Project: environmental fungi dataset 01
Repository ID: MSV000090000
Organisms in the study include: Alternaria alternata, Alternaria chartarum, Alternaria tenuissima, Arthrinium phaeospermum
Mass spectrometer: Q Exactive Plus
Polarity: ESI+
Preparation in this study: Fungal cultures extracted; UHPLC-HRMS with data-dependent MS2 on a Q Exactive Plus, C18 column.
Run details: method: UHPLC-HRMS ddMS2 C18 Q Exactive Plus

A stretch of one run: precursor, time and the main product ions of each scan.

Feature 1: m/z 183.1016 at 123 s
Mass	abundance
69.0706	169
81.0342	125
91.0548	228
95.0133	849
111.0444	422
113.9640	305
119.0858	896
123.0443	127
123.0807	172
131.9744	125
147.0804	276
159.9688	105
165.0911	999
183.1038	161

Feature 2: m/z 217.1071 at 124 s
Mass	abundance
55.0551	123
83.0498	372
89.0603	166
101.0602	178
111.0444	730
113.0601	54
127.0755	63
129.0548	170
155.0703	852
173.0809	999
199.0965	115
217.1071	972

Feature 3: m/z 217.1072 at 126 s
Mass	abundance
55.0551	195
83.0498	375
89.0603	161
101.0602	167
111.0444	683
113.0601	42
127.0756	60
129.0548	139
155.0703	880
173.0809	999
199.0963	117
217.1071	947

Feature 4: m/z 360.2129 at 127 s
Mass	abundance
69.0707	120
70.0659	58
86.0971	999
88.0400	66
132.1020	97
141.1021	47
156.1021	48
183.1131	74
201.1236	483
229.1184	587
247.1290	158
360.2136	155

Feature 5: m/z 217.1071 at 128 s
Mass	abundance
55.0551	189
83.0498	387
89.0603	155
100.0399	51
101.0602	169
111.0444	652
113.0600	68
127.0755	47
129.0548	170
155.0703	846
173.0810	999
199.0966	127
217.1071	954

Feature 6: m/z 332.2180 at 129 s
Mass	abundance
60.0452	153
69.0707	71
86.0971	999
132.1020	124
173.1286	575
201.1234	604
219.1340	332
332.2182	155

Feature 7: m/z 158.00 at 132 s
Mass	abundance
78.9977	140
97.0081	491
106.9923	271
125.0027	999
139.0181	43

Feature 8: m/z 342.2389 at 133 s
Mass	abundance
70.0659	999
72.0816	58
86.0970	282
132.1020	107
183.1128	41
183.1492	106
211.1440	132
229.1546	633
342.2386	538

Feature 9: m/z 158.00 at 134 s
Mass	abundance
78.9977	155
97.0081	472
106.9923	278
125.0027	999

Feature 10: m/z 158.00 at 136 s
Mass	abundance
78.9977	147
97.0081	478
106.9924	291
125.0027	999
139.0182	44

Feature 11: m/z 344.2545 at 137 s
Mass	abundance
66.0389	61
70.0659	50
72.0815	657
86.0970	999
132.1020	43
185.1649	777
213.1596	870
231.1709	70
344.2546	133

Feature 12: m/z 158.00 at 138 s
Mass	abundance
78.9976	153
97.0081	498
106.9923	261
125.0027	999

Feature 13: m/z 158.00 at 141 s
Mass	abundance
78.9976	147
97.0080	493
106.9923	273
125.0026	999
139.0182	47

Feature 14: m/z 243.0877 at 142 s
Mass	abundance
130.0656	10
145.0760	38
157.0632	10
170.0713	43
172.0869	229
198.0661	109
200.0818	28
216.0768	129
243.0877	999

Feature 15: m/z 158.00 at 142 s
Mass	abundance
78.9977	152
97.0081	496
106.9923	268
125.0027	999

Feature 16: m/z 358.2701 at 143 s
Mass	abundance
69.0707	63
86.0970	999
199.1805	361
227.1752	420
245.1858	105
358.2701	99

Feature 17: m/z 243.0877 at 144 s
Mass	abundance
130.0654	10
145.0761	36
170.0714	36
172.0869	219
198.0661	105
200.0818	26
216.0768	125
243.0876	999

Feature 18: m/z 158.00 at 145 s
Mass	abundance
78.9977	153
97.0081	472
106.9923	252
125.0027	999

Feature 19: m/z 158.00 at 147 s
Mass	abundance
78.9977	125
97.0081	485
106.9923	267
125.0027	999
139.0183	41

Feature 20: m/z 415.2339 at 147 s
Mass	abundance
70.0659	999
86.0970	251
183.1492	100
188.0706	104
205.0975	84
211.1441	59
302.1504	390
415.2343	684

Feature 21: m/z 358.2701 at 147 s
Mass	abundance
86.0970	999
199.1806	444
227.1752	500
358.2707	69

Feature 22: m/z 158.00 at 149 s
Mass	abundance
78.9977	162
97.0081	494
106.9923	289
125.0027	999
139.0181	45

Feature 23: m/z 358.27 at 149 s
Mass	abundance
86.0970	999
199.1804	387
227.1752	510
245.1860	54
358.2703	125

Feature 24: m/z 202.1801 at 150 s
Mass	abundance
69.0707	148
71.0500	124
71.0863	103
86.0970	999
87.0809	82
88.1126	51
99.0809	75
104.1074	644
132.1020	447
156.1385	55
184.1695	180
202.1802	221

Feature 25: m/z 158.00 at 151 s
Mass	abundance
78.9977	137
97.0081	497
106.9924	266
125.0027	999
139.0182	44

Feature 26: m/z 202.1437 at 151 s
Mass	abundance
71.0499	142
86.0970	999
104.1074	138
132.1020	559
156.1382	87
184.1694	52

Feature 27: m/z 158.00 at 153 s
Mass	abundance
57.0707	63
78.9977	140
97.0081	508
102.0918	244
106.9923	283
125.0027	999
139.0182	48

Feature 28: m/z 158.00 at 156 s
Mass	abundance
57.0707	175
78.9977	150
97.0081	491
102.0918	894
106.9923	285
125.0027	999
139.0184	41

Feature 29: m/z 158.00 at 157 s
Mass	abundance
57.0707	192
60.0452	41
102.0918	999
125.0028	75

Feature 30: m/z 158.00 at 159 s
Mass	abundance
57.0708	196
60.0452	44
78.9977	65
97.0081	121
102.0919	999
106.9924	102
125.0028	270

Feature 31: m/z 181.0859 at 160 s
Mass	abundance
53.0031	187
53.0395	136
55.0187	72
79.0550	61
81.0342	587
95.0133	199
107.0495	69
109.0288	999
110.0366	125
111.9690	47
117.0701	53
135.0805	52
163.0754	209
181.0860	394

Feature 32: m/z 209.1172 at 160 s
Mass	abundance
79.0549	448
81.0706	578
95.0133	999
95.0496	152
95.0860	131
107.0496	174
111.0444	102
123.0443	406
135.0441	398
145.1011	126
149.0598	105
191.1067	216
203.9383	128
209.1172	454

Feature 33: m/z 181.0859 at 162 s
Mass	abundance
53.0031	162
53.0395	91
55.0188	74
79.0549	53
81.0341	530
95.0133	204
109.0288	999
110.0366	104
111.9687	113
123.0807	49
129.9789	60
135.0804	60
163.0755	220
181.0860	378

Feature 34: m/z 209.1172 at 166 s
Mass	abundance
55.0550	168
79.0549	215
81.0706	491
91.0546	156
95.0133	596
95.0498	101
119.0492	100
123.0443	465
135.0442	273
137.0598	999
145.1014	95
191.1063	203
203.9383	302
209.1170	358

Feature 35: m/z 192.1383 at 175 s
Mass	abundance
57.0707	66
74.0971	72
91.0548	419
105.0705	26
133.0648	25
136.0758	241
141.0137	24
169.0346	34
192.1384	999

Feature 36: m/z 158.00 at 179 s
Mass	abundance
78.9977	151
88.0764	42
97.0081	485
102.0918	59
106.9924	287
125.0028	999
139.0182	42

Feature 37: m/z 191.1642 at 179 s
Mass	abundance
57.0708	222
59.0500	999
116.9665	66
117.0705	52
139.9825	63
167.9773	157

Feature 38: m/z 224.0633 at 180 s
Mass	abundance
93.0705	167
96.9383	49
114.9486	134
132.9589	129
153.9599	49
155.9748	626
156.9824	260
165.0548	142
174.9938	150
177.9564	339
200.9727	828
208.0333	55
210.0117	221
224.0642	999

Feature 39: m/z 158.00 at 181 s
Mass	abundance
78.9978	154
97.0082	510
102.0919	61
106.9924	286
125.0028	999

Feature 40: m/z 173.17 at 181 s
Mass	abundance
55.9353	184
72.9379	60
88.9691	49
90.9484	77
102.0918	266
103.0951	247
105.9352	87
113.9642	42
123.9456	113
128.9510	311
146.9615	304
149.9614	40
150.0143	37
173.1732	999

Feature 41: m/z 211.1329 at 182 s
Mass	abundance
55.0551	308
81.0706	107
83.0498	117
83.0863	275
91.0548	142
95.0133	456
105.0704	182
111.0445	270
119.0858	196
123.0444	202
133.1015	98
147.1169	999
175.1122	95
193.1223	417

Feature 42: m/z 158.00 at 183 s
Mass	abundance
78.9978	158
97.0082	498
102.0920	44
106.9925	272
125.0029	999
139.0184	41

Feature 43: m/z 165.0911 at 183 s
Mass	abundance
55.0551	266
67.0550	132
69.0707	194
81.0342	173
82.0420	120
83.0498	140
91.0549	260
95.0134	999
110.0367	551
111.0446	529
119.0859	566
123.0808	217
147.0806	186
165.0912	352

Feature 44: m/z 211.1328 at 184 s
Mass	abundance
55.0552	331
56.0504	111
67.0551	123
81.0706	113
83.0863	274
91.0549	147
95.0134	434
105.0706	236
111.0446	283
119.0860	219
123.0445	202
129.0702	154
147.1171	999
193.1225	417

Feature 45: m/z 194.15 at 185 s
Mass	abundance
58.0660	243
107.0497	243
135.0443	999
137.0599	57
141.9706	43
170.9734	115
194.1532	115

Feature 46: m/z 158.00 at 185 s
Mass	abundance
78.9978	136
97.0082	475
106.9925	272
125.0028	999
139.0182	48

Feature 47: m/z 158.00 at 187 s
Mass	abundance
78.9977	152
97.0082	522
106.9924	286
125.0028	999
139.0185	41

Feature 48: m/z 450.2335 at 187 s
Mass	abundance
55.0552	93
83.0499	208
111.0446	173
113.0600	66
127.0756	61
129.0551	43
155.0703	648
173.0810	129
217.1073	117
389.1810	100
433.2073	999
450.2333	367

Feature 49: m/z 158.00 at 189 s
Mass	abundance
78.9978	147
97.0082	497
106.9925	279
125.0029	999
139.0184	43

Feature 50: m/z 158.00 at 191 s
Mass	abundance
78.9977	153
97.0082	518
106.9924	287
125.0028	999
139.0183	42

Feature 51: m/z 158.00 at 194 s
Mass	abundance
78.9977	171
97.0081	508
106.9924	292
125.0028	999
139.0183	45

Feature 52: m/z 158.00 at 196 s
Mass	abundance
78.9977	155
97.0082	512
102.0919	65
106.9924	294
125.0028	999
139.0184	49

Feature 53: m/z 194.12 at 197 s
Mass	abundance
58.0660	161
107.0497	139
135.0443	558
137.0599	28
149.0600	23
170.9733	62
194.1178	999

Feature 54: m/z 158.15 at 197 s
Mass	abundance
57.0708	100
78.9977	143
97.0082	504
102.0919	289
106.9924	270
125.0028	999
139.0183	45

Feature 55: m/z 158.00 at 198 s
Mass	abundance
57.0708	119
78.9978	170
97.0082	478
102.0919	357
106.9925	275
125.0028	999
139.0184	53

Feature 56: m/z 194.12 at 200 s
Mass	abundance
58.0660	149
107.0496	131
135.0443	510
170.9737	41
194.1177	999

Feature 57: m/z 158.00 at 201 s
Mass	abundance
57.0708	41
78.9978	142
97.0082	518
102.0919	132
106.9925	291
125.0028	999
139.0182	42

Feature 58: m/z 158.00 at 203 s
Mass	abundance
78.9978	140
97.0082	493
102.0919	100
106.9925	276
125.0028	999
139.0184	42

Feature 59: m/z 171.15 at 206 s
Mass	abundance
53.9399	29
55.0552	123
69.0706	42
72.0452	508
83.0863	156
88.9531	30
89.0717	571
93.0704	28
97.0082	40
111.9687	47
126.9556	41
130.0082	31
148.0184	59
171.1494	999

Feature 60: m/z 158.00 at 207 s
Mass	abundance
78.9978	155
97.0082	512
102.0919	60
106.9925	285
125.0029	999

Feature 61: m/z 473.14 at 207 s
Mass	abundance
65.0394	35
121.0288	102
139.0390	34
149.0236	819
175.0395	55
193.0498	272
341.0646	90
359.0764	94
385.0922	229
429.1186	291
473.1449	999

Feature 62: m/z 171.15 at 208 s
Mass	abundance
55.0551	105
69.0706	59
72.0452	616
83.0863	152
88.9531	38
89.0716	646
97.0082	49
111.9687	39
126.9558	55
144.9661	37
148.0185	55
171.1493	999

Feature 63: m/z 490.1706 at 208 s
Mass	abundance
149.0236	556
193.0496	167
385.0922	79
429.1191	229
473.1453	999

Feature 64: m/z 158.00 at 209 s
Mass	abundance
78.9978	150
97.0082	490
102.0920	46
106.9925	287
125.0029	999
139.0183	44

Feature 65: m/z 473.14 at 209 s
Mass	abundance
121.0286	79
149.0235	690
193.0502	220
341.0653	70
359.0755	59
385.0919	207
429.1183	238
473.1447	999

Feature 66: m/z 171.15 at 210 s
Mass	abundance
55.0552	141
69.0707	65
72.0452	585
83.0863	161
88.9533	26
89.0716	613
97.0081	62
126.9557	44
130.0082	27
144.9661	32
148.0185	64
171.1494	999

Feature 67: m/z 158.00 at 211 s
Mass	abundance
78.9978	150
97.0082	480
106.9925	265
125.0029	999
139.0182	46

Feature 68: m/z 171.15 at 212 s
Mass	abundance
53.9398	32
55.0551	98
69.0707	70
72.0452	567
83.0863	181
88.9530	35
89.0716	586
97.0082	52
126.9556	55
130.0080	31
144.9660	37
148.0188	58
153.1273	33
171.1494	999

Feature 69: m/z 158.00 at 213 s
Mass	abundance
78.9978	160
97.0082	496
106.9925	300
125.0029	999
139.0185	48

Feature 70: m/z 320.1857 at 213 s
Mass	abundance
55.0551	45
67.0550	120
71.0500	77
71.0864	87
85.0290	79
93.0706	50
95.0861	320
109.1017	159
119.0857	89
120.0811	473
137.0963	160
155.1068	999
166.0864	554
320.1862	85

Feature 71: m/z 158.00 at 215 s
Mass	abundance
78.9978	166
97.0082	530
106.9925	291
125.0029	999
139.0184	42

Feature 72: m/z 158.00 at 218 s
Mass	abundance
78.9977	155
97.0082	517
106.9924	283
125.0028	999
139.0183	47

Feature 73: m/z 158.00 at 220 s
Mass	abundance
78.9978	151
97.0082	536
106.9924	282
125.0028	999
139.0182	42

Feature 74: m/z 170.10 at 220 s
Mass	abundance
55.9353	85
88.9693	56
92.0502	145
93.0579	178
114.9719	33
128.9510	457
128.9711	35
146.9615	444
146.9805	62
170.0966	999

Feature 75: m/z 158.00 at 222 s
Mass	abundance
78.9978	131
97.0082	506
106.9924	283
125.0028	999
139.0183	53

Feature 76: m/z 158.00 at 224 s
Mass	abundance
78.9977	147
97.0082	493
106.9924	264
125.0028	999

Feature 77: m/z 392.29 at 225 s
Mass	abundance
57.0708	95
71.0863	188
72.0897	51
149.0236	999
150.0269	474
167.0341	146
168.0376	76

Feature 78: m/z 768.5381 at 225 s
Mass	abundance
57.0708	184
209.1285	73
275.1752	62
292.2015	57
302.1872	71
376.2598	999
393.2864	542

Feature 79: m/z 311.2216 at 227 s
Mass	abundance
55.0551	225
67.0550	133
79.0549	114
81.0705	138
83.0862	126
95.0498	112
97.1018	99
125.0967	113
163.1119	231
189.1121	158
195.1382	93
275.2008	166
293.2112	999
311.2217	306

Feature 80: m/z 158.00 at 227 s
Mass	abundance
78.9977	158
97.0082	487
106.9925	277
125.0028	999
139.0182	42

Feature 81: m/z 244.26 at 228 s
Mass	abundance
57.0708	101
62.0609	141
71.0863	71
85.1018	40
136.1353	7
220.8544	7
244.2637	999

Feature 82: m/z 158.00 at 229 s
Mass	abundance
78.9977	147
97.0082	489
106.9924	292
125.0028	999

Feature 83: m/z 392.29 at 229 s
Mass	abundance
57.0707	99
71.0863	180
149.0235	999
150.0268	449
167.0340	162
168.0370	77

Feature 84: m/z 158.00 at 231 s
Mass	abundance
78.9978	151
97.0082	493
106.9925	276
125.0028	999
139.0183	46

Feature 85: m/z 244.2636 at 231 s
Mass	abundance
57.0708	105
62.0609	131
71.0863	59
85.1019	34
244.2637	999

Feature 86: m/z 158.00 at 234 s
Mass	abundance
78.9978	162
97.0082	533
106.9925	277
125.0029	999
139.0183	45

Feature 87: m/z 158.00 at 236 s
Mass	abundance
78.9978	150
97.0082	490
106.9925	295
125.0028	999
139.0182	42

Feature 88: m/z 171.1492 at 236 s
Mass	abundance
55.0551	127
69.0706	43
72.0452	586
83.0863	141
89.0716	631
97.0084	54
126.9557	37
130.0078	36
144.9661	32
148.0186	66
171.1493	999

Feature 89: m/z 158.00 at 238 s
Mass	abundance
78.9977	144
97.0082	490
106.9924	262
125.0028	999

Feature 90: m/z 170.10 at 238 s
Mass	abundance
55.9353	62
88.9692	38
92.0501	132
93.0579	226
114.9716	16
128.9510	253
146.9615	234
146.9798	31
170.0965	999

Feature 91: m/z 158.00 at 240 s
Mass	abundance
78.9978	139
97.0082	481
106.9925	264
125.0028	999
139.0184	46
148.0187	42
